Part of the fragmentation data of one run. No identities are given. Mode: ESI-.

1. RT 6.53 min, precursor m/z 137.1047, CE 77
Peak m/z	91.9084	137.1048
I(rel)	0.021	1.000

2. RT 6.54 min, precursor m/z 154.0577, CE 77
Peak m/z	47.9995	154.0581
I(rel)	1.000	0.031

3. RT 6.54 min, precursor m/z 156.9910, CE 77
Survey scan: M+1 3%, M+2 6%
Peak m/z	44.6586	58.6386	59.0139	63.6508	113.9114	150.7000
I(rel)	0.059	0.067	1.000	0.059	0.065	0.060

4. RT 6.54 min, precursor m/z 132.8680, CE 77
Peak m/z	42.4247	43.0861	46.7003	54.9915	62.8774	64.5440	73.1483	132.8681
I(rel)	0.026	0.025	0.028	0.028	0.030	0.025	0.027	1.000

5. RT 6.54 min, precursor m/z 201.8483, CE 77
Peak m/z	45.9936	59.0140	60.0172	60.9113	61.9884	72.0938	177.0412
I(rel)	0.095	0.562	0.075	0.068	1.000	0.066	0.067

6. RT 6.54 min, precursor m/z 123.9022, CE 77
Peak m/z	53.2081	53.6415	74.4805	75.1184	123.9021
I(rel)	0.087	0.084	0.081	0.083	1.000

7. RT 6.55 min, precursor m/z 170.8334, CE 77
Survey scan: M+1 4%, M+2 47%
Peak m/z	89.0246	170.8335
I(rel)	0.017	1.000

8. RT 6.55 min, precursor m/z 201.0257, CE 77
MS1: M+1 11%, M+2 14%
Peak m/z	59.0139	61.9885	157.0354	201.0263
I(rel)	1.000	0.047	0.066	0.064

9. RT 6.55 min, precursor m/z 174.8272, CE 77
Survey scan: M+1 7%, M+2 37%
Peak m/z	55.3201	59.0140	99.4651	122.2893	174.8286
I(rel)	0.039	0.052	0.040	0.040	1.000

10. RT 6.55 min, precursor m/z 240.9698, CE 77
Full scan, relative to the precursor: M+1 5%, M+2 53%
Peak m/z	59.0139	74.8546	80.2343	99.7257	110.2975	169.8850
I(rel)	1.000	0.145	0.147	0.134	0.144	0.149

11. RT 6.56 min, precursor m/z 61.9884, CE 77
Peak m/z	45.9935	61.9885
I(rel)	0.066	1.000

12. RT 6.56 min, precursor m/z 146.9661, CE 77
Peak m/z	45.9935	61.9885
I(rel)	0.039	1.000

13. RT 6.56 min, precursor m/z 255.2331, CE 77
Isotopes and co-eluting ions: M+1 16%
Peak m/z	70.8958	255.2334
I(rel)	0.029	1.000

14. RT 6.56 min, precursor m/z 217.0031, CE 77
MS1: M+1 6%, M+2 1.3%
Peak m/z	59.0139	174.9926	217.0029
I(rel)	1.000	0.312	0.065

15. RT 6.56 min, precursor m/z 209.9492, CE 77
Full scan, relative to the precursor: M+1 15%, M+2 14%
Peak m/z	61.9883	140.7650	168.1944	200.1851
I(rel)	1.000	0.138	0.130	0.148

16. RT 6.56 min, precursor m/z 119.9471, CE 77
Peak m/z	60.0978	61.9884	111.9011
I(rel)	0.105	1.000	0.118

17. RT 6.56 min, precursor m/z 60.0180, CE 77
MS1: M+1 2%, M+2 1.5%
Peak m/z	60.0173
I(rel)	1.000

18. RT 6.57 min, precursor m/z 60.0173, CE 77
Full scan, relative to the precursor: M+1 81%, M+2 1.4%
Peak m/z	60.0173
I(rel)	1.000

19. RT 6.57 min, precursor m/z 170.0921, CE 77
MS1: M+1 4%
Peak m/z	72.0092	76.3545	86.5156	153.0658	170.0928
I(rel)	0.396	0.214	0.218	1.000	0.728

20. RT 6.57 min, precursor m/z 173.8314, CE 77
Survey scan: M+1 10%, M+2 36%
Peak m/z	43.9379	53.9026	61.9885	63.0834	84.9004	173.8317
I(rel)	0.334	0.344	0.921	0.364	0.354	1.000

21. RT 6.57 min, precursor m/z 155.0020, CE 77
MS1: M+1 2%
Peak m/z	47.3125	48.7662	55.7875	58.8009	61.1042	93.4442	125.9187
I(rel)	0.811	0.825	0.847	0.978	0.854	1.000	0.891

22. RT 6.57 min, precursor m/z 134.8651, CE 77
Peak m/z	76.9686	99.9259	134.8655
I(rel)	0.031	0.081	1.000

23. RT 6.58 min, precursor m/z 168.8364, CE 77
Peak m/z	40.7560	88.4263	88.6571	96.5155	168.8365
I(rel)	0.013	0.014	0.014	0.014	1.000

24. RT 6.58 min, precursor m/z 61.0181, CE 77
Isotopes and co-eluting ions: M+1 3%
Peak m/z	61.0182
I(rel)	1.000

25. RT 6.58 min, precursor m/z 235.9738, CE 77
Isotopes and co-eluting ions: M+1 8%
Peak m/z	50.9306	55.9459	59.0139	217.8226
I(rel)	0.088	0.076	1.000	0.075

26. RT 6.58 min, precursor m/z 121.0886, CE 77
Peak m/z	40.5051	58.5835	58.5881	58.6191	62.1639	77.5084	121.0886
I(rel)	0.050	0.058	0.051	0.052	0.059	0.050	1.000

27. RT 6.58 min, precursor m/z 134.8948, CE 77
Peak m/z	95.0582	98.0673	99.9262	134.8948
I(rel)	0.060	0.061	0.110	1.000

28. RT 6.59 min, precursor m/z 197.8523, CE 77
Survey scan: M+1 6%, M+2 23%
Peak m/z	61.9884
I(rel)	1.000

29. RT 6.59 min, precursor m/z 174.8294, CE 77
Peak m/z	93.3355	115.6094	154.1146	174.8287
I(rel)	0.037	0.042	0.036	1.000

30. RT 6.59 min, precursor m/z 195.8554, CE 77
Peak m/z	61.9885
I(rel)	1.000

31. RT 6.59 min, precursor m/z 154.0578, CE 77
Peak m/z	47.9995	154.0574
I(rel)	1.000	0.033

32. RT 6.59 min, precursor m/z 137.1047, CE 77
Peak m/z	46.0019	137.1047
I(rel)	0.030	1.000

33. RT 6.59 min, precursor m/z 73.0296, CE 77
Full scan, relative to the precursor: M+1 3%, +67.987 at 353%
Peak m/z	73.0296
I(rel)	1.000

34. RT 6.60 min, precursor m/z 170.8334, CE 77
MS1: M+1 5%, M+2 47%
Peak m/z	83.1838	89.0247	170.8335
I(rel)	0.011	0.011	1.000

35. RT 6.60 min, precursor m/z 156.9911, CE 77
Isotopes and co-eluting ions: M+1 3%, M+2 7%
Peak m/z	48.0056	59.0139
I(rel)	0.050	1.000

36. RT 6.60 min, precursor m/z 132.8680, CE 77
Peak m/z	100.2956	108.3455	132.8680
I(rel)	0.028	0.036	1.000

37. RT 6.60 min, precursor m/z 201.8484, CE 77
Peak m/z	59.0139	60.0173	61.9884	132.8700	146.0557
I(rel)	0.859	0.105	1.000	0.091	0.084

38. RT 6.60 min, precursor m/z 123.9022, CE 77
Peak m/z	42.5993	52.6822	56.5153	59.5002	62.5195	94.0297	123.9022
I(rel)	0.068	0.068	0.065	0.075	0.064	0.078	1.000

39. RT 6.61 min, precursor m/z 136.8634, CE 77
Peak m/z	54.2972	86.2941	95.5674	136.8632
I(rel)	0.069	0.066	0.074	1.000

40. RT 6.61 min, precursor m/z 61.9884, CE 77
Peak m/z	45.9935	61.9885
I(rel)	0.072	1.000

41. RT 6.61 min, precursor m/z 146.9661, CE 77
Peak m/z	45.9935	61.9885
I(rel)	0.051	1.000

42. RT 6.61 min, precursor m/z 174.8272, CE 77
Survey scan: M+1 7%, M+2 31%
Peak m/z	43.8634	48.9576	56.8262	99.5094	174.8285
I(rel)	0.037	0.047	0.041	0.041	1.000

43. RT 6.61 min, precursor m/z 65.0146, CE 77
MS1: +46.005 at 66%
Peak m/z	51.5252	65.0146
I(rel)	0.058	1.000

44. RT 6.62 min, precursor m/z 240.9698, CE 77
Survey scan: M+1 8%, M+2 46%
Peak m/z	55.0137	59.0140	59.1835	102.6749	115.3654
I(rel)	0.284	1.000	0.260	0.236	0.228

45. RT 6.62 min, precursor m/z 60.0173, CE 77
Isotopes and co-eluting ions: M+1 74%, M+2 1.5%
Peak m/z	60.0173
I(rel)	1.000

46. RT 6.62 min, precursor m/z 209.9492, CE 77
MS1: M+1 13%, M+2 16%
Peak m/z	61.9885	72.4916	85.2070	88.2907	209.9500
I(rel)	1.000	0.079	0.090	0.080	0.139

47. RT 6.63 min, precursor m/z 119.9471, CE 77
Peak m/z	49.0854	61.9885	76.1410	87.3346	94.2311
I(rel)	0.095	1.000	0.107	0.092	0.126

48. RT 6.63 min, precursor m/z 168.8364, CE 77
Peak m/z	40.5054	41.4653	43.5298	53.6748	64.5950	67.7573	80.9067	101.6268	110.2157	111.4750	119.4384	123.0022	168.8364
I(rel)	0.014	0.014	0.015	0.017	0.014	0.020	0.018	0.015	0.014	0.016	0.014	0.015	1.000

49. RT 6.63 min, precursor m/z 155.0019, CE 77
Peak m/z	42.1240	42.4305	45.1776	73.5216	119.0948	123.0598	130.3963
I(rel)	0.819	1.000	0.967	0.824	0.996	0.855	0.852

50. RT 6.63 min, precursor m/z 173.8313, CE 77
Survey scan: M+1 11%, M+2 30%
Peak m/z	53.0346	61.9885	76.0868	173.8318
I(rel)	0.284	0.388	0.278	1.000

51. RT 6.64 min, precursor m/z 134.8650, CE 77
Peak m/z	61.9439	87.0629	99.9260	134.8656
I(rel)	0.024	0.031	0.069	1.000

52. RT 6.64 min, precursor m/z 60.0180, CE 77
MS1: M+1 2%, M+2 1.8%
Peak m/z	60.0173
I(rel)	1.000

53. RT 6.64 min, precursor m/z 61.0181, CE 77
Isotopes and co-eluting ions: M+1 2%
Peak m/z	61.0181
I(rel)	1.000

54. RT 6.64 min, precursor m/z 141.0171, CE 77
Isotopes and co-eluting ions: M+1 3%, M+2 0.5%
Peak m/z	59.0139
I(rel)	1.000

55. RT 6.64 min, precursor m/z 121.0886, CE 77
Peak m/z	81.8680	100.9033	102.9780	121.0887
I(rel)	0.027	0.028	0.028	1.000

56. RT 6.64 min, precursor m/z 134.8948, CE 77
Peak m/z	46.4761	48.7063	65.6765	99.9258	134.8948
I(rel)	0.051	0.061	0.052	0.172	1.000

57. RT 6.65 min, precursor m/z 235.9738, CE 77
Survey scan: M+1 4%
Peak m/z	52.1599	59.0140	61.4719	65.8386	75.1893	80.4474	130.3276	177.0891	230.6192
I(rel)	0.119	1.000	0.145	0.127	0.120	0.124	0.129	0.123	0.114

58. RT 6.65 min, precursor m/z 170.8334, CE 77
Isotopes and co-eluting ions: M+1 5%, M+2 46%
Peak m/z	50.9610	122.1255	170.8335
I(rel)	0.011	0.011	1.000

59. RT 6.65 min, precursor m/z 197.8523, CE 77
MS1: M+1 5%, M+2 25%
Peak m/z	45.9936	61.9885
I(rel)	0.046	1.000

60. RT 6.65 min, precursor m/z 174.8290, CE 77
Peak m/z	40.8802	41.6535	59.4433	73.8731	174.8287
I(rel)	0.043	0.046	0.047	0.042	1.000

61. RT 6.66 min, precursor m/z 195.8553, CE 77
Peak m/z	45.9936	61.9884
I(rel)	0.031	1.000

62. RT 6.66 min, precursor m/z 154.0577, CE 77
Peak m/z	47.9995
I(rel)	1.000

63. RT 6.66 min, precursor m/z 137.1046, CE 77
Peak m/z	116.1034	132.8988	137.1048
I(rel)	0.026	0.031	1.000

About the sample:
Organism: Escherichia coli
Acquired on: Thermo Orbitrap Exploris 240
Material: bacterial cell pellet
Time: 4 h
Strain: clinical isolate
Dose: 4x MIC
Project: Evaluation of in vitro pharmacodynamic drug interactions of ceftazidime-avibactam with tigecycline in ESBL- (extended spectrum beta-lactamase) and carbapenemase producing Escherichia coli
